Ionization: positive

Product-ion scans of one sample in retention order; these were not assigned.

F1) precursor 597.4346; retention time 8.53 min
87.046   7%;
170.116   6%;
282.277   15%;
317.176   9%;
343.331   5%;
411.355   4%;
594.362   3%;
594.521   4%;
595.141   5%;
597.432   100%

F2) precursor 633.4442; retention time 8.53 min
130.095   8%;
211.092   29%;
368.324   13%;
369.321   7%;
445.341   11%;
611.060   5%;
630.457   12%;
630.611   4%;
631.470   13%;
633.448   100%

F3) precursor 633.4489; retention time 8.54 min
113.072   3%;
147.115   4%;
211.094   20%;
368.328   8%;
441.330   4%;
445.344   8%;
630.368   4%;
630.450   9%;
631.456   8%;
633.453   100%

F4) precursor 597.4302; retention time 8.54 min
282.281   42%;
296.255   10%;
317.175   24%;
579.545   9%;
594.444   11%;
594.909   8%;
595.377   9%;
595.437   9%;
595.545   9%;
597.431   100%

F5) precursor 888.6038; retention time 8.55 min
214.124   5%;
229.193   5%;
273.183   6%;
291.220   5%;
885.590   16%;
885.654   8%;
886.120   7%;
886.594   7%;
886.647   8%;
888.605   100%

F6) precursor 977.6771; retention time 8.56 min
227.204   3%;
398.167   2%;
778.505   2%;
973.651   3%;
973.732   4%;
974.637   3%;
974.720   4%;
975.649   2%;
975.692   2%;
977.673   100%

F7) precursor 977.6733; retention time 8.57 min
227.200   3%;
228.203   3%;
307.158   2%;
542.426   2%;
973.662   3%;
973.726   5%;
974.681   3%;
975.632   3%;
975.707   3%;
977.676   100%

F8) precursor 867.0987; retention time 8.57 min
175.125   9%;
184.085   6%;
227.203   7%;
316.293   7%;
863.559   7%;
863.639   21%;
864.066   8%;
864.639   13%;
865.573   17%;
867.093   100%

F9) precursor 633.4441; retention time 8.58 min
108.083   13%;
329.229   20%;
368.325   11%;
409.199   36%;
521.321   28%;
630.465   18%;
631.372   11%;
631.435   15%;
631.468   16%;
633.449   100%

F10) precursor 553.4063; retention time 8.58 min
157.096   7%;
268.242   9%;
281.254   7%;
282.279   9%;
507.473   9%;
550.635   21%;
551.401   8%;
551.463   7%;
551.509   10%;
553.409   100%

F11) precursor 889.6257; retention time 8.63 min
168.059   2%;
183.104   2%;
227.208   3%;
228.201   2%;
504.374   2%;
737.505   2%;
885.680   2%;
886.726   2%;
887.641   3%;
889.623   100%

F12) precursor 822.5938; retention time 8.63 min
79.062   17%;
117.089   16%;
175.131   16%;
184.069   28%;
262.190   18%;
291.217   25%;
819.621   100%;
820.229   14%;
820.618   37%;
822.605   17%

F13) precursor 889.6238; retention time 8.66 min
227.198   2%;
533.352   2%;
832.904   2%;
870.653   2%;
882.437   1%;
885.641   2%;
886.608   2%;
886.663   3%;
887.578   3%;
889.623   100%

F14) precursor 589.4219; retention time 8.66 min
137.102   21%;
281.295   37%;
365.166   99%;
477.289   49%;
558.010   31%;
559.013   22%;
586.052   51%;
586.418   26%;
587.419   43%;
589.419   100%

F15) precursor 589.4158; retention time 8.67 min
281.303   19%;
285.198   21%;
309.323   12%;
365.168   31%;
411.358   14%;
558.016   26%;
586.056   30%;
587.417   31%;
587.502   18%;
589.422   100%

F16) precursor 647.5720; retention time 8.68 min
201.128   13%;
262.247   14%;
269.206   13%;
391.242   30%;
630.638   13%;
644.414   12%;
644.487   29%;
645.470   32%;
645.526   25%;
647.567   100%

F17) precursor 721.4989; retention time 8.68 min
99.080   9%;
117.090   13%;
133.099   10%;
285.206   16%;
310.312   8%;
329.233   14%;
595.329   9%;
609.378   18%;
719.492   15%;
721.501   100%

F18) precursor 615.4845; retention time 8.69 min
212.913   16%;
215.147   10%;
224.959   7%;
229.928   10%;
246.922   15%;
288.928   12%;
393.976   12%;
613.421   12%;
613.482   10%;
615.480   100%

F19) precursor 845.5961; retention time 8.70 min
184.072   2%;
227.204   2%;
841.610   2%;
842.099   2%;
842.603   3%;
842.672   2%;
843.126   1%;
843.581   8%;
844.080   3%;
845.594   100%

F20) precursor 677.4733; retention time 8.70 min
89.059   13%;
113.076   17%;
255.230   10%;
282.275   18%;
329.231   15%;
674.480   17%;
674.629   33%;
675.483   35%;
675.629   15%;
677.472   100%

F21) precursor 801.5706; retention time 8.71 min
184.073   11%;
227.195   3%;
601.395   2%;
635.460   3%;
797.579   3%;
798.594   2%;
798.634   2%;
799.568   3%;
799.658   4%;
801.572   100%

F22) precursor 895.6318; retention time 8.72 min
117.091   40%;
184.074   100%;
265.110   37%;
308.127   33%;
727.473   37%;
891.640   32%;
891.659   34%;
892.625   54%;
892.674   41%;
893.650   64%

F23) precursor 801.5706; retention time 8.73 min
184.072   5%;
227.201   2%;
601.392   1%;
797.570   2%;
798.550   1%;
798.626   1%;
799.537   1%;
799.591   2%;
799.675   3%;
801.570   100%

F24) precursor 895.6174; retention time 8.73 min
99.080   8%;
101.100   5%;
175.131   5%;
234.173   7%;
524.502   4%;
835.054   4%;
892.610   6%;
893.143   7%;
893.641   16%;
895.616   100%

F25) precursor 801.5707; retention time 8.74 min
82.036   2%;
117.089   2%;
184.072   9%;
185.076   2%;
233.169   1%;
797.611   2%;
798.568   3%;
799.591   3%;
799.668   2%;
801.570   100%

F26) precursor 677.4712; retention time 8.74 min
282.283   10%;
285.200   14%;
433.266   12%;
565.341   11%;
566.343   9%;
674.492   13%;
674.632   24%;
675.464   21%;
675.518   19%;
677.468   100%

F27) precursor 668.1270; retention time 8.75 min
108.084   76%;
117.092   67%;
175.128   49%;
206.140   61%;
321.878   44%;
333.184   64%;
665.423   100%;
665.493   64%;
666.403   50%;
666.527   48%

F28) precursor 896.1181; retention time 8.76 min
175.134   7%;
178.114   6%;
302.213   7%;
331.249   6%;
341.251   8%;
893.133   11%;
893.571   9%;
893.632   11%;
894.610   17%;
896.116   100%

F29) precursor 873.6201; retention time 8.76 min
162.128   54%;
166.124   80%;
175.132   57%;
177.099   63%;
184.068   100%;
233.170   58%;
600.487   52%;
869.588   86%;
871.109   71%;
871.643   86%

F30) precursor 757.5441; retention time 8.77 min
117.094   1%;
216.921   1%;
227.200   2%;
228.199   1%;
753.580   2%;
754.526   1%;
754.595   1%;
755.501   2%;
755.565   2%;
757.543   100%

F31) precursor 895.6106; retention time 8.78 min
184.068   7%;
319.223   6%;
374.766   6%;
391.174   6%;
505.323   12%;
851.573   6%;
891.668   8%;
893.130   7%;
893.611   14%;
895.618   100%

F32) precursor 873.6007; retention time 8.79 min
101.096   10%;
137.104   7%;
158.993   5%;
233.169   5%;
241.038   5%;
845.650   5%;
870.615   8%;
871.126   6%;
871.616   19%;
873.603   100%

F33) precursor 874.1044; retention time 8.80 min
175.132   4%;
197.148   5%;
215.149   3%;
244.162   4%;
795.529   4%;
871.140   10%;
871.484   3%;
871.628   10%;
872.593   14%;
874.104   100%

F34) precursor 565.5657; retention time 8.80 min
281.293   39%;
282.279   98%;
283.277   27%;
299.304   20%;
310.311   63%;
311.318   13%;
327.333   11%;
562.568   100%;
563.567   52%;
565.569   55%

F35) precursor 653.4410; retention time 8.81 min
99.085   17%;
115.076   18%;
117.089   19%;
233.173   20%;
244.163   32%;
255.148   19%;
650.482   19%;
650.615   16%;
651.454   53%;
653.435   100%

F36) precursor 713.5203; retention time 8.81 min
133.084   4%;
159.079   3%;
199.064   3%;
215.141   3%;
359.721   3%;
513.342   5%;
686.442   3%;
711.444   4%;
711.509   6%;
713.520   100%

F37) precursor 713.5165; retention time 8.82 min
117.087   1%;
133.081   1%;
177.118   1%;
391.233   1%;
513.333   1%;
656.934   1%;
663.405   1%;
711.431   2%;
711.528   3%;
713.518   100%

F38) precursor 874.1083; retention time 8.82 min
157.121   4%;
175.103   4%;
233.165   4%;
302.206   4%;
563.369   5%;
853.238   4%;
871.125   9%;
872.116   6%;
872.590   20%;
874.106   100%

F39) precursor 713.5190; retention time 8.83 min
117.092   1%;
206.144   1%;
311.220   1%;
695.367   1%;
704.957   1%;
710.567   1%;
711.438   2%;
711.531   3%;
711.999   1%;
713.517   100%

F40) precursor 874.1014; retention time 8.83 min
101.098   3%;
183.065   3%;
184.068   2%;
215.146   3%;
505.339   3%;
705.474   2%;
871.138   4%;
871.636   7%;
872.123   3%;
874.102   100%

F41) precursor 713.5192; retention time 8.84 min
117.090   5%;
133.098   3%;
240.838   2%;
266.843   2%;
275.840   2%;
431.281   2%;
517.829   2%;
710.569   3%;
711.501   4%;
713.519   100%

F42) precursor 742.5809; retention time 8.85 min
147.066   18%;
262.250   100%;
263.250   14%;
299.063   31%;
544.508   26%;
562.521   29%;
563.518   30%;
724.573   65%;
725.584   22%;
739.529   16%

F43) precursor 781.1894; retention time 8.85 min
108.087   19%;
356.074   19%;
357.078   18%;
372.109   23%;
699.979   15%;
714.156   14%;
762.377   13%;
777.554   31%;
779.560   17%;
781.188   100%

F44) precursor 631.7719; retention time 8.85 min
87.054   9%;
157.121   11%;
306.194   9%;
306.874   10%;
411.364   9%;
412.365   10%;
560.366   10%;
629.393   13%;
629.443   12%;
629.500   100%

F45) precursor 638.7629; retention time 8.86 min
133.100   8%;
147.114   8%;
282.262   7%;
293.200   8%;
409.258   8%;
563.370   7%;
631.768   7%;
635.200   9%;
636.440   7%;
638.764   100%

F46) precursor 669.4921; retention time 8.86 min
130.094   4%;
157.119   3%;
310.313   3%;
421.245   2%;
447.235   3%;
666.442   3%;
666.527   5%;
667.396   3%;
667.445   4%;
669.491   100%

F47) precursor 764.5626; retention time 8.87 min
101.069   13%;
125.099   18%;
261.157   14%;
467.279   14%;
677.762   13%;
707.486   13%;
760.850   14%;
761.538   27%;
761.585   24%;
764.568   100%

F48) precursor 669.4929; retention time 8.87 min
108.084   2%;
131.941   2%;
191.174   2%;
267.840   2%;
331.231   2%;
413.367   2%;
469.314   3%;
667.397   2%;
667.515   2%;
669.493   100%

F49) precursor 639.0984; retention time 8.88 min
115.074   8%;
117.092   11%;
157.118   8%;
473.315   8%;
619.404   8%;
635.414   9%;
636.411   8%;
637.401   10%;
637.482   12%;
639.095   100%

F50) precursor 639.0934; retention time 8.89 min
204.155   9%;
264.266   13%;
282.276   11%;
302.210   13%;
333.177   11%;
603.406   13%;
635.461   16%;
637.447   12%;
637.508   27%;
639.098   100%

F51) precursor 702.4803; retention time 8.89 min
117.091   18%;
137.120   17%;
157.124   16%;
215.153   14%;
233.179   14%;
393.197   13%;
447.307   20%;
700.475   31%;
700.566   16%;
702.475   100%

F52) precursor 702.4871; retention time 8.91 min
233.174   11%;
482.314   13%;
699.000   11%;
699.531   11%;
700.435   18%;
700.481   26%;
700.544   12%;
700.585   12%;
700.821   13%;
702.481   100%

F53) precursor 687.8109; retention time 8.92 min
99.081   40%;
109.089   30%;
137.100   31%;
253.844   26%;
367.280   38%;
673.110   32%;
684.473   31%;
684.532   34%;
685.345   28%;
685.498   100%

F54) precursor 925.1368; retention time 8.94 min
117.090   3%;
250.912   4%;
341.933   4%;
677.974   8%;
790.000   4%;
921.685   4%;
922.009   100%;
922.652   5%;
923.018   28%;
925.131   50%

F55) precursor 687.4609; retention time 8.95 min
108.084   20%;
117.092   16%;
157.122   16%;
185.112   11%;
525.328   12%;
543.337   13%;
684.466   20%;
684.975   18%;
685.498   41%;
687.459   100%

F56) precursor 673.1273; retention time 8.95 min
90.983   17%;
117.093   16%;
157.121   24%;
191.180   15%;
201.125   16%;
215.146   27%;
658.791   17%;
670.490   27%;
671.501   59%;
673.119   100%

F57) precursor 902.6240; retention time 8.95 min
117.092   9%;
175.131   7%;
233.176   10%;
476.341   7%;
824.079   6%;
881.437   6%;
899.690   7%;
900.666   7%;
900.822   7%;
902.621   100%

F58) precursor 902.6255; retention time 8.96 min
87.042   4%;
137.105   4%;
157.121   5%;
233.171   5%;
266.203   4%;
719.505   5%;
899.635   11%;
900.129   7%;
900.655   16%;
902.626   100%

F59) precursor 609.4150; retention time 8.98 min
117.090   19%;
137.104   14%;
185.122   19%;
195.152   19%;
206.139   12%;
505.328   11%;
588.536   20%;
606.590   41%;
607.394   21%;
609.417   100%

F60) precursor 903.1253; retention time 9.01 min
643.427   4%;
645.381   4%;
737.498   4%;
782.887   4%;
900.109   6%;
900.588   6%;
900.649   8%;
901.163   5%;
901.616   15%;
903.126   100%
